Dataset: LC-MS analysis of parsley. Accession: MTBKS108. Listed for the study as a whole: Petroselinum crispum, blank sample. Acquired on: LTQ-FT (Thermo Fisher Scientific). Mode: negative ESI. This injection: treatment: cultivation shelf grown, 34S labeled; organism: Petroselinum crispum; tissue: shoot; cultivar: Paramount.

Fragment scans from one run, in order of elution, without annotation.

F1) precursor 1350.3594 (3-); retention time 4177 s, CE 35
1038.954|100

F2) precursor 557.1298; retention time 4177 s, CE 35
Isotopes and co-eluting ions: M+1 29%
349.180|4, 513.241|100

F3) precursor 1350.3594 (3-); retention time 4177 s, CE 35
775.644|41, 865.618|44, 931.668|9, 1053.675|25,
1148.562|27, 1149.619|27, 1330.732|100

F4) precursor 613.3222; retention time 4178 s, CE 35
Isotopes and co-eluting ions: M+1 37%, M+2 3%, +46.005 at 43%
211.165|5, 349.199|4, 429.268|4, 431.262|4,
447.372|4, 448.447|5, 527.569|4, 595.377|71,
596.423|100

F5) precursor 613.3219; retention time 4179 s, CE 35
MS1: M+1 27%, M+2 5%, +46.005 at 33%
211.139|3, 377.461|4, 569.402|6, 595.409|100

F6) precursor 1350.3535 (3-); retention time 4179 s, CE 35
911.332|8, 1163.553|39, 1195.153|56, 1321.114|100

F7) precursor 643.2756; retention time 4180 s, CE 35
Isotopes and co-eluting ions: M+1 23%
339.360|11, 476.375|4, 488.352|12, 507.473|3,
508.428|13, 520.310|100, 597.447|4, 611.276|41,
625.422|12

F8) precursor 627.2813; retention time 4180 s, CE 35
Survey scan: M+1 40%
504.294|9, 551.133|12, 594.796|5, 595.402|100

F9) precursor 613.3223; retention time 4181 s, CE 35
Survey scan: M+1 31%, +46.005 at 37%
211.082|7, 447.098|4, 569.377|6, 595.397|100

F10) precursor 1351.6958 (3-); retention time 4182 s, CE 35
881.740|6, 1058.148|34, 1229.379|29, 1319.347|28,
1332.889|4, 1336.472|100

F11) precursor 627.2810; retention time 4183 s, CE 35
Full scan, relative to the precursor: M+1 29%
504.302|9, 551.297|11, 595.355|100, 609.266|3

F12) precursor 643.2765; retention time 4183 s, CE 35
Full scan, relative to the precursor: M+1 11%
339.217|9, 475.748|4, 488.304|13, 507.266|4,
508.295|8, 519.699|3, 520.299|100, 567.338|6,
597.705|3, 599.564|5, 611.256|55, 625.244|12

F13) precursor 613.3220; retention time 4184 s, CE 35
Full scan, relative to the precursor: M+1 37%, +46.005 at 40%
211.197|8, 359.390|3, 377.108|3, 569.415|7,
595.445|100

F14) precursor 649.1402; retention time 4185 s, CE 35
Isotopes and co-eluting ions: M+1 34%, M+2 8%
452.532|4, 483.436|4, 517.144|5, 519.554|4,
585.130|4, 595.364|21, 602.723|4, 605.246|100,
613.064|16, 613.678|4, 631.058|6

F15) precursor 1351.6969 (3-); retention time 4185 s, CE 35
953.488|73, 956.880|23, 1186.974|40, 1337.068|100

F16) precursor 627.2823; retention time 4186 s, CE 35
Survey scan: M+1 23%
504.346|5, 551.356|8, 583.411|5, 595.370|100

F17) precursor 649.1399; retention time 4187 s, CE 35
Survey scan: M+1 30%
330.966|4, 352.331|4, 473.392|5, 475.487|3,
565.273|4, 587.470|4, 595.519|28, 605.376|100,
611.372|4, 613.157|19, 617.414|3, 631.497|5

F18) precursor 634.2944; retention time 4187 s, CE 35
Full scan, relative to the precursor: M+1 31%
178.872|5, 210.136|5, 254.111|24, 272.210|100,
306.250|3, 361.351|21, 505.257|4, 616.024|4

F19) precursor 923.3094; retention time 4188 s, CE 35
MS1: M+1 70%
351.156|3, 389.201|3, 551.326|6, 727.251|100,
781.405|7, 875.321|11, 905.268|10

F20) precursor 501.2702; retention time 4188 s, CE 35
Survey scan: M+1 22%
207.097|90, 229.268|5, 247.253|11, 265.274|13,
311.186|3, 361.056|6, 369.067|4, 411.488|5,
437.247|5, 441.738|3, 455.026|100, 455.686|5,
457.212|9, 458.500|3, 465.279|4, 483.352|9

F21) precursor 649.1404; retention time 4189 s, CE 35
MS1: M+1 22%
473.313|4, 527.571|7, 587.641|6, 595.314|18,
605.281|100, 613.235|20, 631.458|5

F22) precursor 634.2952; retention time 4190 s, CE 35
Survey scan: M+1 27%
179.065|5, 210.131|7, 254.043|26, 272.112|100,
308.147|3, 361.255|17

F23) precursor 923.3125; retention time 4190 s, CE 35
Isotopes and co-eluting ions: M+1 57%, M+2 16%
501.336|5, 709.380|4, 727.276|100, 781.176|9,
875.419|6, 905.233|12

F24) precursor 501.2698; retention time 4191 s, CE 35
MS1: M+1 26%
179.117|5, 205.013|7, 207.106|100, 229.232|17,
247.187|11, 265.224|11, 267.143|3, 364.086|6,
365.215|4, 371.237|3, 401.311|4, 416.916|5,
427.854|4, 436.724|10, 455.144|78, 458.317|12,
463.044|5, 483.092|22

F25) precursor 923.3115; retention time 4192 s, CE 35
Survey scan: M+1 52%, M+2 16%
725.272|4, 727.382|100, 781.247|6, 875.357|9,
905.435|8

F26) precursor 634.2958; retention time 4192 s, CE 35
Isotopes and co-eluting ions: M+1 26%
179.019|6, 210.182|6, 254.084|18, 272.173|100,
361.371|14, 505.311|4, 598.106|3

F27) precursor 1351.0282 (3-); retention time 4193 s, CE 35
1214.533|36, 1306.169|100

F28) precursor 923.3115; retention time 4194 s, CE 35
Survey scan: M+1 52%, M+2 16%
551.321|7, 727.267|93, 728.309|100, 781.377|7,
782.396|4, 875.833|7, 876.492|9, 905.320|6,
906.192|20

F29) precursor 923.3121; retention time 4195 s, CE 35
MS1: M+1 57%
551.276|4, 727.264|100, 728.315|87, 781.388|6,
782.196|4, 875.277|6, 876.286|8, 905.280|9,
906.280|10

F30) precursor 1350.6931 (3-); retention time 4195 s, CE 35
1215.481|100

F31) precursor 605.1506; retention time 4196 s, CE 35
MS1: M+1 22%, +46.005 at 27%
269.049|100, 311.192|5, 473.262|31, 545.230|39,
563.317|54

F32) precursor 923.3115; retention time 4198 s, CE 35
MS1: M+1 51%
371.254|4, 551.457|3, 725.336|4, 727.200|77,
728.310|100, 741.311|4, 782.324|5, 875.096|5,
876.264|4, 905.216|6, 906.125|10

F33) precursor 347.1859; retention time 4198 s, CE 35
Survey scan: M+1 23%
257.294|4, 301.286|4, 303.268|100, 329.213|7

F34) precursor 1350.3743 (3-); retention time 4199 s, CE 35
801.368|19, 995.805|62, 1111.083|100

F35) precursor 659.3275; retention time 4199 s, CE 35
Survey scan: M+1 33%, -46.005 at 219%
373.230|10, 407.398|8, 467.162|17, 472.267|20,
514.436|7, 526.943|14, 527.556|20, 529.704|8,
554.905|16, 571.384|26, 583.494|23, 599.360|26,
605.763|32, 613.387|72, 615.969|31, 627.403|100,
632.744|9, 641.352|67

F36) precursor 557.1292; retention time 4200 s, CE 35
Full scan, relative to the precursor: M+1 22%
349.126|5, 471.099|3, 511.280|3, 513.213|100,
538.811|4, 539.421|3

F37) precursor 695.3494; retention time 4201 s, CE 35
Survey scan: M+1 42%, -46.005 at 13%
269.073|3, 325.393|6, 397.166|6, 469.100|4,
515.251|5, 621.393|3, 631.097|42, 635.581|6,
649.186|100, 651.322|15, 661.263|4, 666.026|3,
676.328|14

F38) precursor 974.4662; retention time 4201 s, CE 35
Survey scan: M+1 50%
272.155|13, 290.128|13, 308.177|100, 426.218|6,
443.387|9, 758.222|5, 784.263|11, 797.903|8,
828.622|7, 832.522|9, 845.501|15, 857.176|5,
871.385|23, 889.736|4, 897.990|10, 937.648|4,
938.615|9, 956.526|13

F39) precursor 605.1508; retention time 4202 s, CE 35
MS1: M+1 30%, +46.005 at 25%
269.033|100, 311.112|6, 443.211|4, 473.295|35,
545.192|33, 563.309|60

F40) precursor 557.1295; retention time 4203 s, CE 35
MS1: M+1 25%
471.211|5, 513.137|100

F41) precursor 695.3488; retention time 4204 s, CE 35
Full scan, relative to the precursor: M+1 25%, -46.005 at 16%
397.400|15, 487.426|5, 497.140|5, 499.169|4,
563.239|4, 595.267|7, 623.242|8, 631.117|15,
649.241|100, 651.429|13, 659.178|11, 663.402|3,
676.987|6, 677.994|6

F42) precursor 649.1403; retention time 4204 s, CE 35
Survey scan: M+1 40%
253.038|21, 397.214|65, 398.257|14, 415.244|30,
473.563|30, 477.826|11, 547.763|11, 587.544|57,
588.327|22, 595.304|12, 603.252|13, 604.362|58,
606.291|100, 609.462|16, 613.477|15, 614.454|14,
618.575|20, 631.499|35

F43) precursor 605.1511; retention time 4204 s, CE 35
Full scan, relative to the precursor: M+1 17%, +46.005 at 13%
269.096|100, 311.273|5, 443.260|5, 473.296|33,
545.346|35, 563.287|60

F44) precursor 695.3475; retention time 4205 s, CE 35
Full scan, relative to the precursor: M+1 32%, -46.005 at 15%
397.350|10, 623.774|7, 631.131|20, 649.240|100,
651.303|16, 653.653|5, 677.508|12, 680.926|5

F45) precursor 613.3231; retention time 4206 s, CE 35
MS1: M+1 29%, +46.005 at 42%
243.112|4, 359.315|3, 377.308|4, 447.061|4,
449.423|3, 567.147|4, 569.447|5, 595.386|100

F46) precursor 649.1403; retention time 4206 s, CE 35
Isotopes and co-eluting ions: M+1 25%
273.210|16, 323.304|8, 397.135|82, 415.394|24,
471.470|8, 527.645|17, 530.496|7, 559.202|9,
560.292|20, 587.567|33, 588.637|10, 595.635|12,
604.086|20, 606.368|100, 613.382|18, 614.336|7,
631.526|10, 632.347|17

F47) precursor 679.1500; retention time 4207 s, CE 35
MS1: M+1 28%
632.993|7, 635.312|100, 660.727|4, 661.531|4

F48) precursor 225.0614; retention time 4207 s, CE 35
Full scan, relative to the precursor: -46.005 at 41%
164.955|5, 179.026|68, 180.945|10, 204.998|9,
207.075|100, 208.006|4, 209.049|7

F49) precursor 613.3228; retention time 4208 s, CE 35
377.369|4, 429.247|6, 431.210|4, 449.262|5,
526.609|7, 569.303|14, 577.381|4, 593.052|4,
595.385|100

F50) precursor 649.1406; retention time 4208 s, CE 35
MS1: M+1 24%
397.295|39, 415.286|29, 424.335|12, 473.553|46,
476.727|13, 554.265|18, 569.709|12, 587.649|46,
588.564|27, 595.379|36, 596.676|11, 603.719|45,
604.523|38, 605.368|15, 606.278|100, 617.347|11,
631.666|20, 632.475|11

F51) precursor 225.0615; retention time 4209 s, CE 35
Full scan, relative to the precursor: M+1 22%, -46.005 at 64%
165.130|5, 179.133|48, 181.105|6, 207.029|100,
208.913|8

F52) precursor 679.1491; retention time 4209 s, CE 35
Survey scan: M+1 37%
616.718|3, 633.550|4, 635.258|100, 646.143|3

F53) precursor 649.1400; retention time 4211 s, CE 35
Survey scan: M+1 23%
272.103|11, 375.170|3, 397.201|7, 473.580|3,
543.881|4, 546.452|4, 569.283|4, 587.531|16,
595.453|4, 603.015|7, 605.205|100, 605.831|4,
613.192|5, 630.675|5

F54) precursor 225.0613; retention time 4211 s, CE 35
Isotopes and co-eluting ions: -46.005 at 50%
178.965|58, 180.987|10, 204.984|14, 207.012|100,
209.150|6

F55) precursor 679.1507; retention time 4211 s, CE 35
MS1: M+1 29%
471.154|4, 635.218|100, 661.514|6

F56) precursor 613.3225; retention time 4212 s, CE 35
211.185|4, 295.246|7, 327.207|4, 345.326|5,
359.291|4, 377.318|4, 396.406|4, 421.497|4,
431.278|3, 446.167|4, 526.383|3, 540.161|4,
569.536|14, 591.358|3, 595.368|100

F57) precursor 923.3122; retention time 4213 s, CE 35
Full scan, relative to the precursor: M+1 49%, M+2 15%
727.288|100, 905.074|6

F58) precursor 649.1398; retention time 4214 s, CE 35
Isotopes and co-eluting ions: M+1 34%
272.145|16, 365.862|3, 397.336|16, 587.536|7,
595.443|4, 602.345|3, 603.180|3, 605.198|100,
615.609|4, 630.314|11, 631.411|5

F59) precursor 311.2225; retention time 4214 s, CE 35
157.047|7, 171.098|8, 183.121|5, 267.179|4,
293.229|100

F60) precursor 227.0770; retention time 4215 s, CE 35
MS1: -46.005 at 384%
181.057|100, 183.109|10, 184.097|12, 207.059|8,
209.159|24, 211.219|5

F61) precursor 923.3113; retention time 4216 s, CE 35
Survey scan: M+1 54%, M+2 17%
727.274|100, 875.364|3

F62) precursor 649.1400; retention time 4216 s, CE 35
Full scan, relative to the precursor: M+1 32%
263.183|4, 272.076|11, 308.051|6, 397.331|4,
415.329|3, 473.459|12, 549.290|3, 563.259|3,
575.508|4, 586.356|4, 587.484|8, 595.164|6,
603.624|4, 605.245|100, 630.910|11, 631.692|4

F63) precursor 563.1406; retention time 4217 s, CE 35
269.085|100, 365.378|21, 431.251|21, 443.201|3

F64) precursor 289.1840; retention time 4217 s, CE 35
271.235|100

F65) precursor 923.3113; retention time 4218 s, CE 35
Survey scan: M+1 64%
727.336|100, 781.238|6, 875.365|3, 905.304|5

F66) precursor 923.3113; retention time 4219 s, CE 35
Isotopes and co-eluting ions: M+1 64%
551.262|5, 727.295|47, 728.361|100, 876.267|6,
906.114|18

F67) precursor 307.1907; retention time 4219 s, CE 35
121.024|3, 163.121|4, 185.154|22, 209.045|11,
211.180|5, 235.209|74, 271.148|3, 289.295|100

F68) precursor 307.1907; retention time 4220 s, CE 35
183.184|47, 191.176|4, 195.189|6, 209.119|17,
221.220|4, 229.269|11, 239.140|19, 265.175|4,
273.268|12, 291.279|100

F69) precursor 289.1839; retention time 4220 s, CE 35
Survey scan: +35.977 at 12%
271.223|100, 273.161|4

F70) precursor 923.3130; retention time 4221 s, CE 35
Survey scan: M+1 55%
727.253|100, 728.334|93, 781.396|4, 855.568|4,
875.328|5, 892.638|5, 906.021|7

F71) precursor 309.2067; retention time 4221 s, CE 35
183.140|55, 191.046|3, 195.164|8, 209.102|17,
221.252|9, 229.235|7, 237.131|4, 239.223|26,
247.259|5, 265.062|3, 273.270|9, 291.296|100

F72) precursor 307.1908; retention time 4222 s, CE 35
121.010|6, 163.135|3, 185.199|30, 209.171|14,
211.186|9, 235.189|80, 271.125|4, 289.212|100

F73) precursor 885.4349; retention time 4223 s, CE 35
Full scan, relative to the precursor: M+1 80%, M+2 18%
284.262|11, 458.348|42, 498.854|22, 554.599|17,
593.482|18, 723.141|9, 755.151|5, 771.950|100,
789.251|7, 801.613|18, 815.546|10, 819.694|31,
827.337|8, 839.141|53, 842.748|8, 864.682|27,
867.131|34, 867.796|13

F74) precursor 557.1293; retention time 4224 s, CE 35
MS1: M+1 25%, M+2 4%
471.302|4, 513.210|100
